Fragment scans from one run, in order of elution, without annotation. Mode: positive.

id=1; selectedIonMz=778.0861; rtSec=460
Product m/z;INTENSITY
693.9881;100
243.9406;22
317.9418;19
694.9864;17
579.9857;12
561.9746;12
151.0115;9
778.0803;9
736.0466;9
541.9745;8
449.9629;7
297.9297;7
695.9911;7
263.9459;7
429.9574;6
409.9438;6
183.9549;5
242.1693;5
//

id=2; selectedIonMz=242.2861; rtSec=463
Product m/z;INTENSITY
242.2879;100
129.0488;12
85.1041;10
123.0868;8
81.0734;7
118.0274;7
145.0194;7
111.0393;6
223.1755;6
200.2076;6
132.0733;5
225.0900;5
135.0873;5
229.0758;5
145.0453;4
118.0504;4
199.2264;4
106.0761;3
//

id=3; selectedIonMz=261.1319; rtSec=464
Product m/z;INTENSITY
261.1345;100
128.0702;20
121.1060;15
90.0117;14
132.0926;14
206.1944;14
106.0749;14
150.0790;13
243.0559;13
179.1113;12
128.0110;12
184.0883;12
217.1085;12
251.9154;11
136.0914;10
164.0789;10
95.0642;9
157.0772;8
//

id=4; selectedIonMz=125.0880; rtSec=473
Product m/z;INTENSITY
83.0624;100
125.0866;67
107.0632;13
84.0620;11
93.9551;4
//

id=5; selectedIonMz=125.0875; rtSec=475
Product m/z;INTENSITY
83.0627;100
125.0883;56
107.0636;43
84.0860;9
84.0554;8
97.0424;8
110.0856;7
109.0669;6
//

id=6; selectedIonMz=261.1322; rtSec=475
Product m/z;INTENSITY
261.1324;100
79.0583;12
105.0721;12
95.0519;11
199.1500;9
227.1389;9
259.1185;9
133.0768;8
186.1328;8
95.0797;5
//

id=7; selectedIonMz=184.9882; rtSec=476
Product m/z;INTENSITY
116.9737;100
117.9746;20
134.9836;19
94.9658;18
103.9530;14
140.1068;13
126.9767;13
83.0524;11
111.0550;11
94.0669;11
143.0800;10
144.0789;10
130.1617;9
110.0986;9
140.9918;9
156.9702;8
168.0761;7
152.0842;7
//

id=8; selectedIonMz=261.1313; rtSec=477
Product m/z;INTENSITY
261.1290;100
246.9197;17
131.0825;15
129.0528;14
120.0814;13
184.0862;13
141.0755;12
148.1022;12
92.9533;11
189.0951;11
121.0650;11
147.0564;10
107.0466;9
106.0648;6
//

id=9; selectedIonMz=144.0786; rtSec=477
Product m/z;INTENSITY
121.9674;100
84.0497;18
90.9420;14
103.9600;11
85.0782;10
102.9476;9
92.9477;7
131.9618;5
//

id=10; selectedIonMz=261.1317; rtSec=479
Product m/z;INTENSITY
261.1313;100
160.1185;26
121.0696;20
164.1146;19
165.0965;16
133.9787;15
118.0700;14
186.0720;14
132.0934;14
226.2619;14
124.0864;13
167.0397;11
175.0447;11
202.1339;10
226.8941;10
228.8995;10
155.0401;9
112.9540;9
//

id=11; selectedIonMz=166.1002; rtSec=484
Product m/z;INTENSITY
124.0879;100
166.1033;21
84.0489;18
121.0770;13
83.0581;11
122.0879;9
107.0639;8
149.0764;8
138.1064;7
116.0677;7
147.0773;6
125.0884;6
108.0724;5
82.0682;5
109.0768;5
88.0238;5
106.0690;5
108.0470;5
//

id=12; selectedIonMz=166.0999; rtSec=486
Product m/z;INTENSITY
124.0887;100
83.0629;31
125.0776;9
97.0730;8
148.0895;7
109.0796;6
120.0891;4
108.0459;4
96.0432;4
150.0681;4
//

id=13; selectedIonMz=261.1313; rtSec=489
Product m/z;INTENSITY
261.1342;100
206.1298;12
137.1079;11
160.0787;11
104.0630;9
205.1193;9
242.1592;8
110.9549;8
110.0630;7
125.0855;7
128.0611;7
200.2008;7
122.0632;7
173.0750;7
248.0075;5
//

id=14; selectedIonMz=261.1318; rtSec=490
Product m/z;INTENSITY
261.1334;100
160.1135;17
92.9504;15
74.9375;12
136.0878;12
147.0436;12
228.8957;12
127.0874;11
135.0685;11
217.1093;10
251.9152;10
134.9026;9
259.1742;9
103.0566;8
159.0925;8
162.1273;8
128.0622;8
163.0751;8
//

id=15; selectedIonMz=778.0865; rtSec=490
Product m/z;INTENSITY
693.9906;100
694.9980;15
243.9456;14
561.9722;13
317.9396;10
736.0482;9
315.9400;8
245.9416;8
778.0818;7
175.9900;7
429.9572;7
541.9677;6
409.9464;6
427.9590;5
225.9339;5
318.9259;5
407.9484;5
183.9554;4
//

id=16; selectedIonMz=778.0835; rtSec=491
Product m/z;INTENSITY
693.9897;100
245.9382;16
317.9359;15
243.9440;13
694.9952;12
429.9524;10
561.9697;9
736.0309;8
244.9238;7
541.9670;7
233.9859;7
315.9446;5
522.9554;5
153.0066;5
248.9133;5
337.9491;5
778.0940;5
254.9738;4
//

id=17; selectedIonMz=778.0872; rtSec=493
Product m/z;INTENSITY
693.9913;100
694.9922;17
561.9719;13
297.9326;11
243.9388;11
245.9390;9
736.0366;8
233.9815;7
449.9624;7
581.9837;7
95.0123;6
92.0330;5
429.9395;5
778.0759;5
358.9375;4
151.0067;4
//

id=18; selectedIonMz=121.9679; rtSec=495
Product m/z;INTENSITY
80.0511;100
82.0698;76
94.0666;56
105.0709;54
107.0591;54
83.0642;52
121.9668;50
96.0453;46
98.9501;46
//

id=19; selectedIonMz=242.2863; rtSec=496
Product m/z;INTENSITY
242.2873;100
113.0207;13
129.0511;7
172.1132;6
162.0701;6
205.1219;6
145.0447;5
117.9805;5
110.9585;5
225.1083;5
225.1466;4
184.0474;4
164.0708;4
79.0240;4
83.0870;4
228.1765;4
124.0505;3
211.8932;3
//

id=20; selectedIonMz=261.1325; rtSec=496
Product m/z;INTENSITY
261.1348;100
228.8954;20
120.0544;12
108.0597;10
122.0528;7
164.1213;7
156.0488;7
202.0835;7
94.9410;7
202.8620;6
177.0997;6
102.9508;5
125.0830;5
136.0899;5
230.8778;5
147.0925;5
202.1572;5
183.0935;4
//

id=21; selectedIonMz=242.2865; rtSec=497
Product m/z;INTENSITY
242.2876;100
113.0164;13
85.1036;10
145.0444;9
129.0506;8
126.0583;6
202.0345;5
131.0232;5
214.1324;5
224.1176;5
213.1008;4
151.9875;3
115.0310;3
//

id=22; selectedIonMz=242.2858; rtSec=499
Product m/z;INTENSITY
242.2875;100
129.0526;20
145.0438;14
74.9431;12
122.1089;9
116.0632;8
200.1232;8
113.0203;8
184.0787;8
143.0639;8
135.9917;7
161.1101;7
170.0542;7
137.0679;7
147.0818;6
131.0274;6
137.1321;6
161.0771;6
//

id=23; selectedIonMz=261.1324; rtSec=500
Product m/z;INTENSITY
261.1322;100
92.9494;21
105.0719;15
115.9481;15
121.0650;14
205.1148;14
160.0924;13
215.1320;13
150.0685;13
176.1175;13
233.9036;12
220.1264;11
95.0886;11
173.0698;10
161.0899;10
151.0546;9
210.8908;9
144.0926;8
//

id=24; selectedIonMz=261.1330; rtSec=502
Product m/z;INTENSITY
261.1313;100
92.9509;33
74.9400;20
245.0718;17
246.9108;17
122.0983;16
133.1009;15
181.1303;15
85.0672;13
91.0540;12
205.1378;12
95.0898;11
242.1555;11
214.9827;10
94.0756;10
95.0645;9
165.1185;9
208.1055;9
//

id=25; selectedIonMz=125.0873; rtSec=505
Product m/z;INTENSITY
83.0621;100
125.0844;63
84.0536;18
107.0652;12
116.9716;7
117.0697;4
//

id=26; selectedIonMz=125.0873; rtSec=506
Product m/z;INTENSITY
83.0617;100
125.0908;69
84.0582;16
107.0613;15
82.0686;6
108.0640;6
109.0909;6
101.9471;4
//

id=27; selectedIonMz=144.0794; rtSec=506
Product m/z;INTENSITY
121.9678;100
101.0730;21
85.0427;20
114.0964;12
98.9516;11
80.9414;10
84.0836;9
117.9859;9
118.9710;8
121.9447;4
//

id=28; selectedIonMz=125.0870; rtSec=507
Product m/z;INTENSITY
83.0623;100
125.0871;39
107.0612;17
84.0586;6
116.9675;6
87.0636;6
108.0813;5
//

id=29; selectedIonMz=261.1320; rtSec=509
Product m/z;INTENSITY
261.1319;100
117.0508;21
228.8937;14
79.0547;13
176.0814;12
170.0861;12
248.1100;12
116.9743;11
78.0455;11
207.0891;10
121.0788;9
259.2837;9
249.2263;8
162.1042;4
259.1122;4
//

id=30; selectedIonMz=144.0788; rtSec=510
Product m/z;INTENSITY
121.9670;100
85.0411;17
131.9663;14
98.9538;10
119.9513;8
128.0928;7
135.9796;6
//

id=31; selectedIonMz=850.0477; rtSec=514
Product m/z;INTENSITY
807.9984;100
808.9955;27
245.9374;20
675.9789;18
175.9880;10
247.9462;9
243.9391;8
256.9593;7
319.9322;6
171.9978;6
153.0026;5
348.9767;5
246.9154;5
346.9782;5
166.9559;4
198.9461;4
228.9309;4
244.9326;4
//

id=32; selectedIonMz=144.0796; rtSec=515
Product m/z;INTENSITY
121.9687;100
85.0410;14
92.9512;11
93.9590;7
133.9763;7
101.0761;6
80.9389;5
131.9619;4
//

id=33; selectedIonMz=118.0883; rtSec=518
Product m/z;INTENSITY
118.0893;100
94.9463;27
76.0806;22
112.9572;22
115.9633;15
//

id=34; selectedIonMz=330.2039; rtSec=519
Product m/z;INTENSITY
124.0894;100
207.1268;27
230.1454;25
125.0753;21
165.1131;17
328.2823;16
324.9188;14
83.0659;13
274.1771;13
91.0581;13
227.2031;12
178.1388;11
231.0931;10
166.1204;9
249.1196;8
276.7542;8
111.0450;8
293.2139;7
//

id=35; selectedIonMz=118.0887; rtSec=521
Product m/z;INTENSITY
118.0887;100
94.9433;16
112.9546;12
76.9356;12
//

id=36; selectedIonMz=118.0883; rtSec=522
Product m/z;INTENSITY
118.0892;100
94.9461;37
76.9335;30
//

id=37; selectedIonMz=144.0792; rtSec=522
Product m/z;INTENSITY
121.9678;100
85.0429;20
76.9388;14
88.0807;12
118.9714;8
131.9618;7
115.9668;7
//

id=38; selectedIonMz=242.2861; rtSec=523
Product m/z;INTENSITY
242.2878;100
129.0481;18
113.0192;5
94.0492;3
173.1193;3
147.0946;3
123.0408;3
95.0149;2
115.0170;2
147.0722;2
201.1259;2
131.0262;2
169.0695;2
130.0337;2
94.0282;1
//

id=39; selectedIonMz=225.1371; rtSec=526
Product m/z;INTENSITY
132.9591;100
155.9774;73
116.9688;25
124.0896;23
117.9797;18
159.9496;17
84.0471;16
114.9512;15
83.0599;14
133.9624;14
200.9705;14
177.9565;12
106.9802;12
138.9553;12
201.9722;11
93.9587;11
126.9666;11
125.0678;11
//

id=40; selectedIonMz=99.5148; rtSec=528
Product m/z;INTENSITY
97.0119;100
98.0119;75
92.9504;60
97.5158;40
97.1529;14
//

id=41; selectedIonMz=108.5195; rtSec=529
Product m/z;INTENSITY
106.0171;100
97.0112;72
84.0044;13
97.0458;12
99.9437;9
107.0113;7
//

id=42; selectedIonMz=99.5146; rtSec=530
Product m/z;INTENSITY
97.0131;100
92.9491;22
88.0057;17
98.0098;12
89.0072;12
74.9366;9
//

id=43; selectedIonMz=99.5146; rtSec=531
Product m/z;INTENSITY
97.0116;100
98.0100;27
92.9493;16
74.9384;10
80.9742;8
89.0034;8
94.9457;7
88.0092;7
//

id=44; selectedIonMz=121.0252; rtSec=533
Product m/z;INTENSITY
97.0127;100
96.9426;58
106.0179;51
107.0155;35
78.9294;23
115.9697;22
114.9560;19
98.9426;19
104.9565;19
96.9952;17
114.9803;16
117.9632;16
93.9631;15
109.9757;14
118.9703;13
115.8701;11
97.9526;9
//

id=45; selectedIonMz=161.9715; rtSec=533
Product m/z;INTENSITY
116.9737;100
110.9640;12
119.9573;11
147.0956;10
148.9640;9
93.9466;9
120.9476;9
134.9801;9
136.0660;9
145.0847;8
117.9795;8
98.9640;7
115.9686;7
98.9452;7
83.9327;6
121.0877;6
135.9915;6
155.9731;6
//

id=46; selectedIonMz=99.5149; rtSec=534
Product m/z;INTENSITY
97.0122;100
92.9492;31
88.0074;22
74.9400;16
97.1175;4
96.9407;4
//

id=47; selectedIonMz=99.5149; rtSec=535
Product m/z;INTENSITY
97.0117;100
74.9407;25
88.0068;15
92.9486;15
98.0101;10
93.9560;5
//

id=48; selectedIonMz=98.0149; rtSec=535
Product m/z;INTENSITY
93.0131;100
84.0070;45
92.9489;32
96.0117;32
88.0082;28
76.9342;22
75.0011;18
//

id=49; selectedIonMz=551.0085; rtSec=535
Product m/z;INTENSITY
133.9774;100
95.0106;48
184.0746;43
115.9650;39
117.9658;34
86.1001;28
254.9738;28
184.9529;25
92.9475;23
94.9456;21
174.9942;19
96.9438;19
149.0123;19
332.1787;19
201.9683;18
495.9030;18
518.9849;18
135.9708;17
//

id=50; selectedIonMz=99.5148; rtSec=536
Product m/z;INTENSITY
97.0116;100
88.0073;30
74.9413;18
98.0104;18
96.0110;13
87.0063;11
93.9603;8
92.9481;8
83.0874;6
84.9393;5
95.0081;5
80.9752;4
//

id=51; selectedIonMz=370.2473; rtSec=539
Product m/z;INTENSITY
124.0882;100
247.1722;31
190.9948;28
82.0661;27
184.0816;20
227.8913;19
98.0882;17
149.0127;17
125.0034;16
84.0828;15
116.9731;15
121.1044;15
208.0942;15
101.0606;15
144.0581;15
310.3469;15
91.0566;15
202.0237;15
//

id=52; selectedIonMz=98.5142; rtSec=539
Product m/z;INTENSITY
87.0069;100
84.0058;70
96.0115;52
90.9498;36
93.0095;12
97.0111;11
86.0098;10
89.0051;9
95.9535;7
74.9357;6
89.9512;5
96.1257;4
//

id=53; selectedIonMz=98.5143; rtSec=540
Product m/z;INTENSITY
96.0113;100
87.0062;79
86.0095;62
74.9996;48
90.9496;47
97.0106;34
84.0039;31
74.9384;13
94.9453;13
95.0066;12
91.9453;11
93.0113;10
90.9690;9
89.9540;7
//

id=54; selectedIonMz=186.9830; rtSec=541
Product m/z;INTENSITY
118.9698;100
83.0632;39
118.9465;20
165.1196;19
119.9791;17
132.9566;15
117.9744;13
136.9810;13
124.0821;12
96.9598;10
133.0674;10
102.1183;9
144.0804;9
149.0928;9
145.0825;9
153.9545;8
186.9834;8
120.9813;8
//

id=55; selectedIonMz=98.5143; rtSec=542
Product m/z;INTENSITY
87.0062;100
96.0119;94
90.9495;58
84.0052;29
93.0109;22
78.0025;13
92.0547;12
75.9993;11
75.0022;10
86.0089;10
94.0132;9
95.0153;9
97.0072;9
87.9695;8
95.0413;8
91.9490;7
//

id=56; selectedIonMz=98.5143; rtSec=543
Product m/z;INTENSITY
96.0120;100
87.0060;85
90.9497;33
97.0120;26
84.0067;16
93.0118;15
80.0131;9
94.0130;9
86.9277;7
86.9533;7
88.9534;6
95.0103;6
//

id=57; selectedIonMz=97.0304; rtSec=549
Product m/z;INTENSITY
87.0034;100
90.9487;62
86.0113;57
84.0051;51
91.9594;36
78.0353;31
93.0066;27
//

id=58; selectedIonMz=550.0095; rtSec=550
Product m/z;INTENSITY
151.9812;100
133.9711;87
115.9668;85
95.0121;80
526.9895;73
247.9341;62
120.0805;57
108.9614;36
245.9425;36
527.9836;33
184.9482;30
102.9793;29
129.1015;28
453.9578;28
246.9272;28
192.0176;27
321.9247;26
74.9338;25
//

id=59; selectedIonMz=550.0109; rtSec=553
Product m/z;INTENSITY
247.9328;100
90.9488;85
115.9644;84
151.9825;79
133.9713;76
108.9613;71
184.9544;53
246.9239;49
95.0122;43
84.9642;34
256.9666;32
131.9786;31
212.9176;28
439.9873;27
203.9619;25
74.9351;24
110.0707;23
138.0024;22
//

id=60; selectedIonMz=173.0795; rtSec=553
Product m/z;INTENSITY
90.9041;100
108.9150;81
149.9408;65
84.9608;48
173.0833;39
148.9778;29
144.9387;25
92.9009;25
122.0239;25
131.9521;18
126.9234;17
128.9761;17
149.9843;16
132.9441;15
75.0312;14
134.0168;14
90.9506;13
128.0442;12
//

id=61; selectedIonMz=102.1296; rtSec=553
Product m/z;INTENSITY
76.5174;100
85.5219;89
97.0305;70
88.0257;13
85.7238;11
76.5738;10
76.5604;10
85.5970;7
85.7626;7
//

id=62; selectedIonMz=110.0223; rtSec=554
Product m/z;INTENSITY
96.0117;100
87.0066;88
105.0164;28
90.9490;21
99.9490;14
86.0099;12
106.0174;10
97.0123;8
84.0060;8
78.0019;7
93.0152;6
95.0105;5
87.0510;4
//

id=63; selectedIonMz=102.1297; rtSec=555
Product m/z;INTENSITY
88.0253;100
79.0209;50
97.0309;25
86.0202;24
77.0184;14
90.9472;9
98.9756;9
//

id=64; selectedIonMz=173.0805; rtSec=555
Product m/z;INTENSITY
90.9046;100
108.9152;35
108.9616;28
167.9512;25
131.9297;22
102.9724;20
84.9645;18
90.9501;18
149.9460;18
145.9405;16
78.9969;16
144.9293;16
99.0042;15
102.9464;14
126.9250;14
111.0243;14
133.9306;13
117.9500;13
//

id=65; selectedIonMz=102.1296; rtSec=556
Product m/z;INTENSITY
97.0289;100
88.0251;83
77.0177;25
74.9740;18
86.9901;14
//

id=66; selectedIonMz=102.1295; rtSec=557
Product m/z;INTENSITY
97.0304;100
88.0248;99
100.0058;43
84.9583;15
//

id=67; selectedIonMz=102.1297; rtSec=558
Product m/z;INTENSITY
88.0256;100
79.0213;34
86.0262;32
90.9492;29
98.0298;29
97.0305;28
102.1295;22
//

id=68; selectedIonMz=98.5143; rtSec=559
Product m/z;INTENSITY
96.0112;100
90.9497;85
87.0060;82
93.0091;15
87.0723;15
84.0065;13
//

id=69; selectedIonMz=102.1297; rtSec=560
Product m/z;INTENSITY
97.0308;100
79.0192;99
87.0256;95
84.0811;37
74.9783;27
//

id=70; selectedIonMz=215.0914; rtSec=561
Product m/z;INTENSITY
90.9053;100
149.9436;48
215.0899;38
151.9404;34
84.9622;26
133.9293;22
110.9145;20
126.9254;17
108.9136;15
164.9541;12
158.9731;11
150.9071;11
138.9935;11
156.0822;9
144.9371;8
167.0338;8
108.9595;8
91.8993;8
//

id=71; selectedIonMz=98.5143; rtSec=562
Product m/z;INTENSITY
87.0064;100
96.0116;98
90.9488;89
84.0053;10
96.1062;10
88.0098;9
91.9553;8
86.0076;7
88.9537;4
//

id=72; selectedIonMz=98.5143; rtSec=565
Product m/z;INTENSITY
96.0116;100
87.0061;61
90.9495;57
84.0053;15
86.0218;8
95.0164;6
93.0110;5
88.9539;5
74.9387;4
89.9547;4
83.9357;4
//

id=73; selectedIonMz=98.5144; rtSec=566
Product m/z;INTENSITY
96.0111;100
87.0063;82
90.9491;60
84.0055;21
78.0009;15
93.0098;9
75.1038;8
97.0112;8
92.1115;6
75.0010;6
//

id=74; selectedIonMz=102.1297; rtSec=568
Product m/z;INTENSITY
85.5216;100
76.5186;59
90.9478;26
88.0249;13
84.0825;12
//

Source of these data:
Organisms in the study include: Mus musculus, Trypanosoma cruzi
Acquired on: maXis
Dataset: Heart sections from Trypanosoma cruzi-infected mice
